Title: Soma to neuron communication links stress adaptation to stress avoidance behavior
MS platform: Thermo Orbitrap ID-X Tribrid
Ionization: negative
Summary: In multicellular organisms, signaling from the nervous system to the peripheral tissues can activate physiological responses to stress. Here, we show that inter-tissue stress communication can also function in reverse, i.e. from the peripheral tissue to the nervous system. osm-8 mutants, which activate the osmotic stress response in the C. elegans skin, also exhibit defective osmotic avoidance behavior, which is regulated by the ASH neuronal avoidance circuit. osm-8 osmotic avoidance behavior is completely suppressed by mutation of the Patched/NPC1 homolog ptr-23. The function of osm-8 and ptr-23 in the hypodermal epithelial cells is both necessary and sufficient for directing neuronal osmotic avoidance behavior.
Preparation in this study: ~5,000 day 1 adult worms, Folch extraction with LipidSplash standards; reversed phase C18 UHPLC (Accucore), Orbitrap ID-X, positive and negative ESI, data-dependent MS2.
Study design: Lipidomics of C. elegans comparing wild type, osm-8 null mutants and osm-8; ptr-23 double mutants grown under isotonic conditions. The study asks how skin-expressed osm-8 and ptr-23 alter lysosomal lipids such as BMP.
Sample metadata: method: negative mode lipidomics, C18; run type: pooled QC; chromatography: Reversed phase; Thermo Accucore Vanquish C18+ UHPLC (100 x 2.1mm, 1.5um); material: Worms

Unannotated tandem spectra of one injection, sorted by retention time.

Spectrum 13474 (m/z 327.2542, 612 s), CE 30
(59.0138 535);
(134.8503 178);
(327.2563 1000)

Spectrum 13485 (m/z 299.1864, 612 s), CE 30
(59.0139 745);
(87.0087 631);
(162.7937 259);
(217.0025 349);
(299.1888 1000)

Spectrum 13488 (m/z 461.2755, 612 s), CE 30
(59.0139 1000);
(97.0661 262);
(113.0613 201);
(238.9355 154)

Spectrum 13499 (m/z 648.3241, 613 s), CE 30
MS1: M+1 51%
(87.9494 938);
(172.6974 1000)

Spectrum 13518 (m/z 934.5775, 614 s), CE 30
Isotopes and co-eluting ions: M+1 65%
(141.0168 1000);
(480.2599 62);
(538.2607 65);
(915.7626 61)

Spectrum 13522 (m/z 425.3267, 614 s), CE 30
(59.0140 426);
(110.7499 380);
(119.6370 385);
(120.2533 344);
(184.3916 365);
(372.1217 384);
(425.3245 1000)

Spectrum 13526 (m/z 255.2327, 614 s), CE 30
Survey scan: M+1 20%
(120.9525 7);
(255.2323 1000)

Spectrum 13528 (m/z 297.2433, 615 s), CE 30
(199.8253 40);
(297.2434 1000)

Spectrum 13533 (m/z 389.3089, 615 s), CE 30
(59.0138 1000);
(64.4491 55);
(87.0089 89);
(102.2189 55);
(184.4872 56)

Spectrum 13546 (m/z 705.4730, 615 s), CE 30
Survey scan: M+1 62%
(79.0552 801);
(113.3745 915);
(248.4975 1000)

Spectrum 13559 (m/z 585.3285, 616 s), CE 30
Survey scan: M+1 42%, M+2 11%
(159.0847 1000);
(160.0864 27)

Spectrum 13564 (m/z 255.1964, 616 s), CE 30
(139.0761 58);
(255.1974 1000)

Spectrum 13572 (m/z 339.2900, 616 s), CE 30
(69.8877 82);
(82.9705 81);
(122.8334 100);
(127.0081 78);
(295.2606 96);
(339.2871 1000)

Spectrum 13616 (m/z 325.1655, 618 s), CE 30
(281.2122 1000)

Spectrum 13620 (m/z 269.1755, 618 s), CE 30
(207.2617 284);
(269.1755 1000)

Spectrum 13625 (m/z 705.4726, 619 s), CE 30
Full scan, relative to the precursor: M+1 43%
(121.8655 867);
(142.8627 822);
(386.9776 979);
(430.5977 1000)

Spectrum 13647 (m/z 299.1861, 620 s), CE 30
(59.0139 815);
(87.0088 621);
(191.8104 263);
(299.1881 1000)

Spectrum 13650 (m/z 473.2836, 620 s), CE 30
(59.0140 297);
(82.7526 68);
(87.0089 102);
(87.5388 76);
(140.6523 57);
(473.2829 1000)

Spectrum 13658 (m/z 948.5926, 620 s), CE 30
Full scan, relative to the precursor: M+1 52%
(141.0168 1000);
(144.4271 57);
(193.2626 59);
(203.7302 58);
(303.2321 63);
(486.7602 65)

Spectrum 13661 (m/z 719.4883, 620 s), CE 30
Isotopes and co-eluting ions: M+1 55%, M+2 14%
(87.0089 660);
(142.3759 398);
(242.5159 411);
(361.1340 1000)

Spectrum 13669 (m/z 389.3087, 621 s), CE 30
(59.0138 1000);
(61.8841 50);
(63.2507 47);
(97.0663 54);
(192.3147 47);
(284.8185 56)

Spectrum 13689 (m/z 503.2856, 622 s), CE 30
(59.0138 1000);
(113.0611 431);
(290.7620 333);
(471.9548 324)

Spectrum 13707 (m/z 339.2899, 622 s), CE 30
(59.0138 99);
(104.0759 89);
(233.2031 77);
(339.2861 1000)

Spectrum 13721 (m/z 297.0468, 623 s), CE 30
(59.0141 397);
(77.9620 297);
(138.9373 340);
(161.8587 339);
(239.1324 316);
(297.0476 1000)

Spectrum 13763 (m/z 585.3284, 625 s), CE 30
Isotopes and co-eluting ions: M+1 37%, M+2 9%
(159.0847 1000);
(160.0867 25)

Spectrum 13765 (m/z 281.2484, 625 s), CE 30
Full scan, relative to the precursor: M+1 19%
(281.1755 18);
(281.1819 21);
(281.2087 30);
(281.2486 1000)

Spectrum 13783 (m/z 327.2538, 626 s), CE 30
(57.0346 167);
(59.0140 351);
(87.0085 219);
(90.0274 207);
(282.9424 197);
(309.2452 268);
(327.2566 1000)

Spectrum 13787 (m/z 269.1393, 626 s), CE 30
(268.2394 119);
(269.1786 169);
(269.2126 949);
(269.2492 1000)

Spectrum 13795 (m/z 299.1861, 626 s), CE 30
(57.0343 394);
(59.0140 838);
(83.0399 364);
(83.9412 340);
(87.0089 500);
(207.9230 333);
(299.1888 1000)

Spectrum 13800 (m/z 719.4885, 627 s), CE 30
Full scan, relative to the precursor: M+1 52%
(79.3598 819);
(154.2347 808);
(333.6431 1000);
(360.1180 919)

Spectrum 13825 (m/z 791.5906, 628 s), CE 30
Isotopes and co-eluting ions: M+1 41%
(168.0427 180);
(214.1913 27);
(224.0686 41);
(227.2008 135);
(228.2066 69);
(241.2176 37);
(242.2215 37);
(267.2328 57);
(281.2485 669);
(282.2510 133);
(303.1889 43);
(303.2328 1000);
(506.3251 65);
(717.5491 305)

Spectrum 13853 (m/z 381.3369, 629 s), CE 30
(64.9195 112);
(112.0676 117);
(136.9517 132);
(146.1913 109);
(245.2975 128);
(381.3397 1000)

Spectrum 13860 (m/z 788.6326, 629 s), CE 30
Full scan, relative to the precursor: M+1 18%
(140.0122 207);
(197.2144 161);
(267.2356 303);
(268.2383 192);
(281.2472 229);
(301.2170 1000);
(303.2320 864);
(305.2493 668);
(307.2663 561);
(324.8057 150)

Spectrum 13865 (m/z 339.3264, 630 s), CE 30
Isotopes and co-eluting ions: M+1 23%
(339.2163 9);
(339.3278 1000)

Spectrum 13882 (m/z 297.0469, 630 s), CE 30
(59.0137 1000);
(275.0602 789)

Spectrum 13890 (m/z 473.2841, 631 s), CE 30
(59.0140 215);
(87.0087 107);
(113.0604 85);
(159.0636 67);
(325.2508 97);
(361.1387 76);
(454.0472 81);
(473.2826 1000)

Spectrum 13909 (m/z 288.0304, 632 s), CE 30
(59.0138 1000);
(185.9636 72);
(203.9733 121);
(227.9732 168);
(228.9803 28)

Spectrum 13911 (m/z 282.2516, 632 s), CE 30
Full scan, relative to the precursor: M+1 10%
(94.1029 66);
(118.9125 62);
(180.1509 79);
(230.2644 75);
(282.2511 1000)

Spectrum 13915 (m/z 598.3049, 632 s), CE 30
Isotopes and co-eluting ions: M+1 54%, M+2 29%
(212.0761 792);
(224.8044 869);
(287.0811 1000);
(326.9020 962)

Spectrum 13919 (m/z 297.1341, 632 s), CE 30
(214.2578 1000)

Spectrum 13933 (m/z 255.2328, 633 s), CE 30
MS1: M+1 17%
(87.0085 7);
(255.2325 1000)

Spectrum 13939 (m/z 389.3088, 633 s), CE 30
(54.0821 71);
(59.0138 1000);
(133.7165 79);
(254.6706 60);
(264.5640 60)

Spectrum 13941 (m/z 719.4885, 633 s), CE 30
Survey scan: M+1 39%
(152.7947 1000);
(161.0451 920);
(223.8092 927)

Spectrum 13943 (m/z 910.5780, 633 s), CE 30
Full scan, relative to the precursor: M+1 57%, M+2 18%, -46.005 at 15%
(141.0168 1000);
(319.2675 46);
(343.6561 40);
(440.3073 45)

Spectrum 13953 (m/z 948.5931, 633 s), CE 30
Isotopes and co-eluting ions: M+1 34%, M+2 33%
(141.0171 1000);
(330.5055 366)

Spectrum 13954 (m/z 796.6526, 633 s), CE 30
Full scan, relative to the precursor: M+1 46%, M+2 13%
(168.0429 226);
(722.6166 1000);
(723.6192 127)

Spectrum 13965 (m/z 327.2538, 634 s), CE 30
(59.0139 477);
(169.0238 161);
(207.1985 193);
(327.2570 1000)

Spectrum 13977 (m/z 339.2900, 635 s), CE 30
(339.2184 7);
(339.3270 1000)

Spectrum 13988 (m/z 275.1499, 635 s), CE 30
(54.7335 293);
(59.0140 650);
(66.2158 263);
(95.5362 277);
(143.0710 332);
(275.1525 1000)

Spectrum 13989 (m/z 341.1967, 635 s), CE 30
(231.9762 1000)

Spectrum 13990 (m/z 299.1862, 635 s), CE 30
(59.0139 908);
(87.0086 447);
(148.0617 256);
(148.9271 313);
(299.1888 1000)

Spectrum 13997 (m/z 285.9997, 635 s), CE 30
(59.0140 1000);
(62.0532 265);
(147.8781 266);
(162.1129 255)

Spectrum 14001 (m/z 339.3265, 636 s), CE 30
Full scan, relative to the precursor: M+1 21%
(339.2169 7);
(339.3268 1000);
(339.4133 5)

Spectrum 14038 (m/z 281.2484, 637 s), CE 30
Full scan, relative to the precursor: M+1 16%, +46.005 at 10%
(58.8972 16);
(281.2487 1000)

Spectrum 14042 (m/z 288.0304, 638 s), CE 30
(59.0138 1000);
(185.9629 57);
(203.9721 100);
(227.9733 163);
(228.9822 41)

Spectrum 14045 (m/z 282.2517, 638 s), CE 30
(68.0927 73);
(83.0504 79);
(111.9615 81);
(158.9449 82);
(282.2513 1000)

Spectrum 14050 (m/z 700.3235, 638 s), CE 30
(94.9761 180);
(140.0124 217);
(239.2022 496);
(241.2169 290);
(251.2014 1000);
(253.2173 279);
(266.0084 162);
(267.2341 646);
(269.2490 421);
(279.2337 575);
(281.2491 651);
(293.2473 133);
(447.6543 151);
(473.6715 167)

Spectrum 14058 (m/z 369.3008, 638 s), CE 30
(59.0139 425);
(116.9617 186);
(152.0980 209);
(293.3087 171);
(369.3043 1000)

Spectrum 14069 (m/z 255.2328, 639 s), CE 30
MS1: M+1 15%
(87.0086 7);
(255.2324 1000)

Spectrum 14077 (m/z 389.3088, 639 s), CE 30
(57.0345 81);
(59.0138 1000);
(87.0086 72);
(196.2243 58)

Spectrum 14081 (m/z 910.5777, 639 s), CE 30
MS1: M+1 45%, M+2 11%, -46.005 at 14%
(112.2429 43);
(141.0168 1000);
(279.2307 69)

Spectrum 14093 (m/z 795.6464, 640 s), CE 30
(168.0429 280);
(721.6105 183);
(722.6166 1000)

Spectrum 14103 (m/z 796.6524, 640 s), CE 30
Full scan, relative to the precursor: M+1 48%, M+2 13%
(168.0430 243);
(722.6164 1000);
(723.6199 116)

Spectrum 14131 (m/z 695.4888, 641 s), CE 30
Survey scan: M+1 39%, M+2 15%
(86.2864 939);
(94.0008 883);
(99.8368 932);
(105.5471 902);
(140.7299 1000)

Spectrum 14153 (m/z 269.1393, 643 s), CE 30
(269.1416 188);
(269.1772 222);
(269.2124 874);
(269.2495 1000)

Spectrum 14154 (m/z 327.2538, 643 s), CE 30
(59.0137 604);
(130.9621 221);
(200.1748 195);
(309.2468 245);
(327.2562 1000)

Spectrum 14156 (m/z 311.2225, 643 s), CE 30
(223.2085 612);
(311.2221 1000)

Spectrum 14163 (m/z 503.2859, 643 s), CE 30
(59.0139 1000);
(68.9323 366);
(97.0660 439);
(99.0383 381);
(113.0607 659);
(405.9724 414)

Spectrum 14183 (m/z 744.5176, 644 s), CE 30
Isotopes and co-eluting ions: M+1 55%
(168.0074 100);
(170.8794 62);
(212.9453 69);
(241.2178 154);
(253.2187 91);
(255.2344 353);
(267.2322 713);
(269.2491 200);
(278.0169 65);
(281.2484 1000);
(282.2521 219);
(295.2635 89);
(414.1487 76);
(744.5150 590)

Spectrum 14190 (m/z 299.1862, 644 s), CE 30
(59.0137 986);
(61.0757 357);
(77.0253 360);
(87.0087 950);
(91.9581 501);
(113.0607 555);
(299.1895 1000)

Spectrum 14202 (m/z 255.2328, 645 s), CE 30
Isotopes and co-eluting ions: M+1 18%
(87.0087 8);
(255.2325 1000)

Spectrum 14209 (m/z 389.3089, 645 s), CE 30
(59.0138 1000);
(87.0088 72)

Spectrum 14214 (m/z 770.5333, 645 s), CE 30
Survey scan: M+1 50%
(107.9661 21);
(168.0079 37);
(281.2089 47);
(281.2484 1000);
(282.2521 48);
(363.9207 22);
(417.2431 31);
(506.2854 32);
(770.5291 201)

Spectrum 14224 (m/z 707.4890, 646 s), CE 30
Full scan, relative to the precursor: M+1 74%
(116.1357 921);
(141.8904 959);
(496.7288 988);
(572.6350 1000)

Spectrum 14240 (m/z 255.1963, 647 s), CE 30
(59.8940 53);
(255.1969 1000)

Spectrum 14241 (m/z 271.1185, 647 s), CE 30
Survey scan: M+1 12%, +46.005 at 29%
(56.9793 201);
(59.0139 328);
(81.0324 198);
(87.0089 323);
(271.1164 1000)

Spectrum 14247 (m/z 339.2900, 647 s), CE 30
(59.0137 1000);
(75.9407 808);
(108.0835 781);
(188.0334 805)

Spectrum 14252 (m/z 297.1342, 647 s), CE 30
(140.9073 1000)

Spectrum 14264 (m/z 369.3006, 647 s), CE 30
(59.0138 1000);
(183.9472 505);
(337.2013 419);
(369.3048 974)

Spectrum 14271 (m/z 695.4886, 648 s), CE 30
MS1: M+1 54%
(203.5835 1000)

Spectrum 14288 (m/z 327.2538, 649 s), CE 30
(59.0138 515);
(86.9465 174);
(87.0082 286);
(95.8868 180);
(183.1024 202);
(327.2568 1000)

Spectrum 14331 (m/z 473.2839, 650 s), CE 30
(59.0140 217);
(87.0090 97);
(94.8989 51);
(143.0721 68);
(473.2840 1000)

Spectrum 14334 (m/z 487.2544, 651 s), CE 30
(58.8635 414);
(59.0139 1000);
(65.9944 374);
(100.4612 415);
(192.4999 428);
(442.0455 408)

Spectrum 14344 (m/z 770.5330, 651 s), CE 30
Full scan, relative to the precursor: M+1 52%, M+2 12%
(168.0067 46);
(281.2484 1000);
(474.7209 32);
(506.2895 31);
(770.5337 172)

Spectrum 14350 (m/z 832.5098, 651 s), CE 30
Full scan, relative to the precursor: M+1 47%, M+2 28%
(140.0121 60);
(218.0975 36);
(257.2281 119);
(269.2484 485);
(270.2550 55);
(301.2173 1000);
(302.2232 46);
(371.2693 47);
(466.2928 136);
(590.3243 38);
(750.5114 200);
(801.6939 40);
(817.4852 37)

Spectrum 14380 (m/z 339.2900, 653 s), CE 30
(60.2652 89);
(63.5696 88);
(80.0440 92);
(85.3120 99);
(129.4699 87);
(148.2032 102);
(180.6127 86);
(339.2879 1000)

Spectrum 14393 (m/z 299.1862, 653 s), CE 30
(59.0139 678);
(87.0089 475);
(197.9631 344);
(299.1889 1000)

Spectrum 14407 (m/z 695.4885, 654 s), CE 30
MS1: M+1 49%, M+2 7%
(91.2653 941);
(106.3404 902);
(123.2480 1000);
(264.6882 992)

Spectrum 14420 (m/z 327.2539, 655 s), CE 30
(59.0138 430);
(64.0899 230);
(309.2453 263);
(315.7529 225);
(327.2570 1000)

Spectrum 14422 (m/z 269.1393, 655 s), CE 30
(268.2384 121);
(269.1772 229);
(269.2123 957);
(269.2492 1000)

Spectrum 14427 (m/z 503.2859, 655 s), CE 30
(59.0138 1000);
(87.0085 416);
(104.8622 384);
(427.8967 388)
